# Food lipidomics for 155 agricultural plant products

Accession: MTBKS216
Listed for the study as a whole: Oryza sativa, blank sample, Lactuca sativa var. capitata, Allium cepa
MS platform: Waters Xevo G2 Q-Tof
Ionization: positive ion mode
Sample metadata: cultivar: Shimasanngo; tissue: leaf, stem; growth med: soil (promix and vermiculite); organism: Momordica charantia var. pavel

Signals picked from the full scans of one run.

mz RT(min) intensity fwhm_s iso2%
364.268 1.17 3.5e2 1 -
190.959 1.18 7.4e2 4 -
419.319 1.18 5.7e2 5 -
181.123 1.18 3.7e2 4 -
199.174 1.19 4.5e2 2 -
155.107 1.19 5.0e2 2 -
182.988 1.19 3.3e2 4 -
581.345 1.20 3.7e2 4 -
419.330 1.20 7.3e2 4 -
170.131 1.20 5.7e2 4 -
149.025 1.21 4.6e2 3 -
199.167 1.21 4.0e2 4 -
309.211 1.21 3.3e2 2 -
391.268 1.21 3.7e2 2 -
391.280 1.22 3.8e2 3 -
437.342 1.22 1.0e3 5 -
680.445 1.22 8.1e2 3 -
316.323 1.22 7.1e2 4 -
197.001 1.22 6.4e2 1 -
685.378 1.23 9.4e2 2 -
421.344 1.23 3.8e2 4 -
155.974 1.23 3.3e2 5 -
142.117 1.24 3.5e2 2 -
686.390 1.24 3.8e2 2 -
373.259 1.26 7.1e2 1 -
523.350 1.26 6.4e2 3 -
311.121 1.26 1.4e3 3 -
326.147 1.26 1.2e3 3 -
680.433 1.26 9.1e2 4 -
188.962 1.26 7.2e2 3 -
144.983 1.26 3.6e2 3 -
293.202 1.26 6.4e2 1 -
275.205 1.26 6.1e2 3 -
279.160 1.27 1.6e3 2 -
200.202 1.27 6.5e2 2 -
280.159 1.27 3.3e2 2 -
340.164 1.28 7.8e2 4 -
149.934 1.28 6.7e2 2 -
293.213 1.28 4.7e2 5 -
267.167 1.28 4.2e2 1 -
114.093 1.28 4.0e2 1 -
209.085 1.28 3.5e2 2 -
207.050 1.28 8.1e2 3 -
681.441 1.29 5.6e2 2 -
267.176 1.29 4.0e2 4 -
680.450 1.29 3.3e2 3 -
235.047 1.30 1.2e3 6 -
213.187 1.30 3.3e2 2 -
129.100 1.30 3.3e2 3 -
331.100 1.31 6.7e2 4 -
317.276 1.31 5.9e2 1 -
209.081 1.31 5.2e2 4 -
170.129 1.31 5.0e2 3 -
205.088 1.32 1.2e3 6 -
694.410 1.33 3.4e2 5 -
169.134 1.33 4.1e2 2 -
281.166 1.34 7.0e2 6 -
267.168 1.34 4.9e2 3 -
317.283 1.34 4.4e2 3 -
139.113 1.34 3.9e2 1 -
129.107 1.34 3.9e2 2 -
171.150 1.35 1.0e3 4 -
149.931 1.35 9.6e2 16 -
265.148 1.35 5.4e2 2 -
520.333 1.35 5.2e2 6 -
361.221 1.35 4.6e2 3 -
317.292 1.36 8.3e2 7 -
383.265 1.36 7.8e2 2 -
209.086 1.36 5.7e2 1 -
234.055 1.36 3.3e2 2 -
188.958 1.36 8.4e2 2 -
477.286 1.36 5.0e2 3 -
251.193 1.36 3.6e2 2 -
335.275 1.37 8.4e2 2 -
185.118 1.37 3.9e2 1 -
504.402 1.37 7.4e2 4 -
316.324 1.37 6.6e2 4 -
455.357 1.37 6.1e2 4 -
615.395 1.37 3.8e2 2 -
128.108 1.38 3.9e2 3 -
209.080 1.38 3.5e2 1 -
476.276 1.38 1.3e3 5 -
188.954 1.38 7.1e2 2 -
601.416 1.38 5.4e2 3 -
399.255 1.38 4.5e2 2 -
111.091 1.38 4.2e2 2 -
518.425 1.38 3.4e2 2 -
533.449 1.39 4.4e2 1 -
147.930 1.39 5.8e2 2 -
455.350 1.39 5.0e2 2 -
410.339 1.39 4.5e2 1 -
532.437 1.40 7.8e2 5 -
171.146 1.40 7.4e2 3 -
419.330 1.40 1.5e3 5 -
409.345 1.40 8.3e2 5 -
504.409 1.40 8.0e2 2 -
601.427 1.40 6.6e2 3 -
505.394 1.40 3.4e2 1 -
495.345 1.41 1.0e3 5 -
316.318 1.41 7.5e2 2 -
293.196 1.42 6.1e2 3 -
602.425 1.42 3.7e2 6 -
456.351 1.42 3.6e2 2 -
170.128 1.42 6.8e2 4 -
190.954 1.42 5.8e2 4 -
316.279 1.42 4.4e2 2 -
171.135 1.42 3.9e2 2 -
520.349 1.42 3.4e2 3 -
619.415 1.42 3.9e2 3 -
327.073 1.42 3.6e2 2 -
455.331 1.43 6.3e2 2 -
476.279 1.43 4.8e2 3 -
197.001 1.43 4.6e2 2 -
227.204 1.44 4.0e2 1 -
365.261 1.44 4.0e2 2 -
277.215 1.44 3.7e2 1 -
601.424 1.44 8.6e2 2 -
643.232 1.44 3.8e2 1 -
476.273 1.45 9.8e2 2 -
618.421 1.45 5.0e2 3 -
129.105 1.45 3.4e2 5 -
111.091 1.46 5.3e2 1 -
520.329 1.46 3.6e2 3 -
149.028 1.46 4.4e2 2 -
277.219 1.47 6.3e2 3 -
600.405 1.47 3.9e2 3 -
321.248 1.47 3.4e2 2 -
188.959 1.48 1.3e3 2 -
227.202 1.48 5.1e2 4 -
601.435 1.48 1.0e3 3 -
169.132 1.48 5.7e2 2 -
155.974 1.48 5.1e2 1 -
301.215 1.49 3.4e2 3 -
618.428 1.50 5.8e2 2 -
199.166 1.50 5.6e2 4 -
538.311 1.51 6.8e2 1 -
574.358 1.51 5.1e2 2 -
547.379 1.51 3.5e2 4 -
534.348 1.51 3.4e2 2 -
155.116 1.52 4.4e2 3 -
546.358 1.52 1.4e3 3 -
538.301 1.52 8.7e2 3 -
319.304 1.53 1.3e3 5 -
458.360 1.53 6.0e2 2 -
111.092 1.53 4.0e2 2 -
320.306 1.53 8.3e2 2 -
114.091 1.53 5.2e2 2 -
199.169 1.54 6.5e2 4 -
128.107 1.54 4.8e2 3 -
574.396 1.54 1.1e3 5 -
197.000 1.54 6.1e2 2 -
615.409 1.54 4.0e2 2 -
383.251 1.54 3.7e2 2 -
602.377 1.54 3.7e2 3 -
515.313 1.55 6.3e2 2 -
771.469 1.55 5.2e2 1 -
602.393 1.55 4.4e2 2 -
553.286 1.55 4.4e2 3 -
1040.573 1.55 1.4e3 3 -
261.222 1.55 1.0e3 3 -
190.959 1.55 7.6e2 10 -
1041.306 1.55 3.3e2 2 -
149.024 1.55 6.3e2 8 -
599.415 1.55 3.3e2 3 -
1040.820 1.56 1.4e3 4 -
546.365 1.56 1.4e3 1 -
560.381 1.56 5.8e2 4 -
523.348 1.56 5.3e2 1 -
515.333 1.57 5.4e2 1 -
533.343 1.57 1.0e3 2 -
1040.064 1.57 7.7e2 4 -
1041.323 1.57 5.2e2 5 -
523.328 1.57 4.0e2 4 -
618.432 1.58 7.9e2 3 -
170.126 1.58 5.0e2 2 -
602.435 1.58 4.1e2 2 -
812.972 1.59 3.9e2 3 -
1040.328 1.59 9.4e2 1 -
812.459 1.59 6.4e2 2 -
1041.082 1.59 5.6e2 2 -
616.411 1.60 3.6e2 2 -
169.129 1.60 4.9e2 3 -
181.083 1.61 3.4e2 3 -
521.343 1.61 1.7e3 4 -
147.933 1.61 9.0e2 4 -
409.281 1.61 3.5e2 2 -
181.119 1.62 3.4e2 2 -
224.142 1.62 4.7e2 1 -
171.150 1.62 7.6e2 4 -
170.128 1.63 8.6e2 1 -
190.958 1.63 9.0e2 3 -
114.093 1.63 3.5e2 2 -
207.159 1.63 3.3e2 1 -
618.426 1.64 1.1e3 3 -
583.416 1.64 5.5e2 2 -
546.383 1.64 3.9e2 2 -
478.295 1.64 5.8e2 3 -
181.089 1.64 4.1e2 2 -
213.185 1.64 3.7e2 4 -
619.419 1.65 6.3e2 1 -
259.152 1.66 4.0e2 4 -
217.034 1.66 9.9e2 4 -
462.307 1.66 6.6e2 4 -
602.414 1.66 5.5e2 2 -
169.132 1.66 4.4e2 6 -
461.288 1.66 3.5e2 5 -
269.139 1.66 5.5e2 3 -
600.408 1.66 3.6e2 4 -
273.096 1.67 1.7e3 4 -
361.220 1.67 1.6e3 3 -
434.268 1.67 7.6e2 4 -
448.287 1.67 7.5e2 5 -
213.078 1.67 6.3e2 5 -
185.085 1.67 4.1e2 4 -
302.221 1.67 3.3e2 3 -
425.216 1.68 1.2e3 4 -
601.425 1.68 1.1e3 10 -
171.143 1.68 6.5e2 2 -
463.309 1.68 3.7e2 3 -
328.289 1.69 7.5e2 4 -
185.080 1.69 4.0e2 3 -
342.302 1.70 1.0e3 5 -
618.444 1.70 5.6e2 2 -
812.488 1.70 3.4e2 1 -
674.430 1.71 1.0e3 4 -
213.189 1.71 4.1e2 2 -
303.300 1.71 4.0e2 1 -
207.161 1.71 3.3e2 4 -
1036.311 1.72 1.2e3 2 -
1036.080 1.72 9.8e2 3 -
812.967 1.72 3.7e2 2 -
1037.069 1.72 1.1e3 3 -
318.300 1.72 5.8e2 3 -
1037.809 1.73 4.1e2 2 -
1036.323 1.73 1.7e3 3 -
560.430 1.73 6.9e2 4 -
483.351 1.73 5.7e2 3 -
506.317 1.73 4.8e2 2 -
675.445 1.73 4.6e2 5 -
532.398 1.74 6.0e2 3 -
634.436 1.74 3.3e2 3 -
619.420 1.74 7.0e2 2 -
1039.812 1.74 3.8e2 2 -
419.340 1.75 8.1e2 3 -
615.396 1.75 4.4e2 3 -
478.288 1.75 3.4e2 2 -
617.415 1.75 3.4e2 3 -
523.338 1.75 9.7e2 4 -
560.421 1.75 7.5e2 3 -
409.351 1.75 6.9e2 2 -
518.392 1.75 5.1e2 2 -
600.466 1.75 4.5e2 2 -
139.126 1.75 4.0e2 1 -
410.284 1.75 3.9e2 2 -
1033.318 1.76 5.5e2 3 -
128.107 1.76 5.2e2 5 -
207.158 1.76 3.9e2 2 -
167.110 1.76 3.8e2 1 -
423.367 1.76 3.6e2 3 -
1039.827 1.76 3.4e2 3 -
1033.063 1.76 5.0e2 3 -
600.399 1.76 4.9e2 2 -
169.128 1.76 4.3e2 2 -
147.933 1.77 1.1e3 17 -
633.404 1.77 5.5e2 3 -
155.118 1.77 4.0e2 2 -
634.406 1.77 3.9e2 2 -
419.319 1.77 8.7e2 2 -
199.169 1.78 6.7e2 13 -
1033.562 1.78 6.3e2 2 -
615.403 1.78 5.3e2 6 -
1036.558 1.78 5.0e2 1 -
674.439 1.78 4.9e2 3 -
326.374 1.78 4.6e2 3 -
673.418 1.78 3.3e2 2 -
156.139 1.78 4.8e2 1 -
198.158 1.78 4.1e2 2 -
171.137 1.78 3.9e2 2 -
327.340 1.79 4.8e2 2 -
483.336 1.79 4.5e2 1 -
857.546 1.79 4.1e2 3 -
213.182 1.79 3.4e2 2 -
616.423 1.79 5.6e2 2 -
616.401 1.79 5.1e2 5 -
619.440 1.80 8.7e2 3 -
993.079 1.80 5.8e2 2 -
617.425 1.80 3.9e2 5 -
993.552 1.80 3.4e2 1 -
171.149 1.80 1.2e3 9 -
273.151 1.80 1.1e3 5 -
496.335 1.80 4.6e2 2 -
174.132 1.81 1.0e3 2 -
600.410 1.81 6.8e2 2 -
992.565 1.81 4.2e2 3 -
718.482 1.81 4.2e2 3 -
1025.325 1.81 5.4e2 2 -
993.324 1.81 4.7e2 2 -
691.443 1.81 4.4e2 3 -
1088.542 1.81 4.1e2 5 -
509.272 1.81 3.5e2 4 -
111.092 1.81 3.4e2 4 -
601.419 1.82 1.3e3 4 -
784.477 1.82 9.1e2 3 -
560.350 1.82 4.3e2 5 -
574.368 1.83 1.0e3 4 -
603.406 1.83 9.9e2 4 -
533.361 1.83 7.4e2 5 -
273.154 1.83 7.1e2 3 -
367.255 1.83 6.1e2 2 -
512.407 1.83 5.4e2 4 -
227.200 1.83 4.1e2 6 -
534.372 1.83 3.3e2 4 -
672.420 1.83 1.2e3 7 -
170.127 1.83 9.8e2 3 -
547.352 1.83 8.0e2 4 -
355.291 1.83 5.4e2 2 -
856.532 1.83 4.7e2 5 -
468.384 1.83 4.7e2 3 -
1088.189 1.83 3.8e2 4 -
584.414 1.83 3.8e2 5 -
639.384 1.84 1.5e3 4 -
574.362 1.84 1.2e3 6 -
149.025 1.84 6.3e2 4 -
142.125 1.84 3.8e2 3 -
171.151 1.85 7.8e2 3 -
747.428 1.86 9.9e2 7 -
873.543 1.86 8.2e2 1 -
190.961 1.86 7.0e2 9 -
1025.820 1.87 5.8e2 3 -
742.464 1.87 1.5e3 6 30
618.440 1.87 7.9e2 2 -
599.411 1.88 5.8e2 2 -
616.416 1.88 9.4e2 2 -
617.414 1.88 7.0e2 5 -
199.172 1.88 5.7e2 9 -
309.225 1.88 3.5e2 2 -
255.234 1.88 4.9e2 2 -
424.358 1.88 3.6e2 4 -
424.364 1.89 5.0e2 3 -
603.433 1.89 4.5e2 2 -
114.092 1.89 3.3e2 14 -
129.105 1.89 3.7e2 2 -
616.402 1.90 7.7e2 3 -
585.432 1.90 5.1e2 3 -
561.376 1.90 4.8e2 3 -
741.438 1.90 8.7e2 3 -
149.026 1.90 4.8e2 5 -
597.392 1.90 3.4e2 3 -
763.413 1.91 6.5e2 1 -
128.110 1.91 3.8e2 2 -
330.302 1.91 1.5e3 3 -
741.469 1.91 1.5e3 3 -
745.407 1.91 1.4e3 3 -
602.427 1.91 1.2e3 14 -
673.425 1.91 6.7e2 3 -
301.218 1.91 3.7e2 2 -
782.524 1.91 3.5e2 1 -
754.467 1.92 3.4e2 5 -
763.431 1.92 7.6e2 5 -
633.415 1.92 6.8e2 2 -
754.448 1.92 6.5e2 2 -
241.209 1.92 4.1e2 2 -
344.316 1.93 1.6e3 4 -
619.430 1.93 1.0e3 11 -
380.328 1.93 3.6e2 2 -
309.223 1.94 4.2e2 6 -
111.095 1.94 3.6e2 4 -
363.305 1.95 7.8e2 4 -
262.224 1.95 4.7e2 6 -
354.268 1.96 1.7e3 6 -
1381.089 1.96 1.2e3 3 -
1018.580 1.96 1.2e3 4 -
616.410 1.96 9.2e2 6 -
243.214 1.96 6.5e2 5 -
1035.826 1.96 5.1e2 3 -
774.507 1.96 4.2e2 3 -
335.259 1.97 9.9e2 3 -
1039.566 1.97 7.5e2 3 -
227.202 1.97 3.4e2 4 -
1039.817 1.98 1.5e3 2 -
319.283 1.98 6.6e2 4 -
1383.103 1.98 5.9e2 3 -
1038.038 1.98 3.9e2 4 -
1033.078 1.98 1.1e3 4 -
842.523 1.98 5.5e2 5 -
1386.440 1.98 4.8e2 3 -
1042.339 1.98 3.5e2 4 -
1377.426 1.99 7.1e2 4 -
617.417 1.99 6.7e2 3 -
185.155 1.99 3.6e2 2 -
1033.067 2.00 1.4e3 3 -
170.130 2.00 9.1e2 9 -
1026.068 2.00 4.1e2 3 -
301.213 2.00 3.8e2 4 -
1382.774 2.00 3.8e2 2 -
646.454 2.00 3.5e2 4 -
129.104 2.00 3.5e2 4 -
1378.088 2.00 3.4e2 3 -
370.298 2.00 1.1e3 3 -
376.258 2.00 6.5e2 2 -
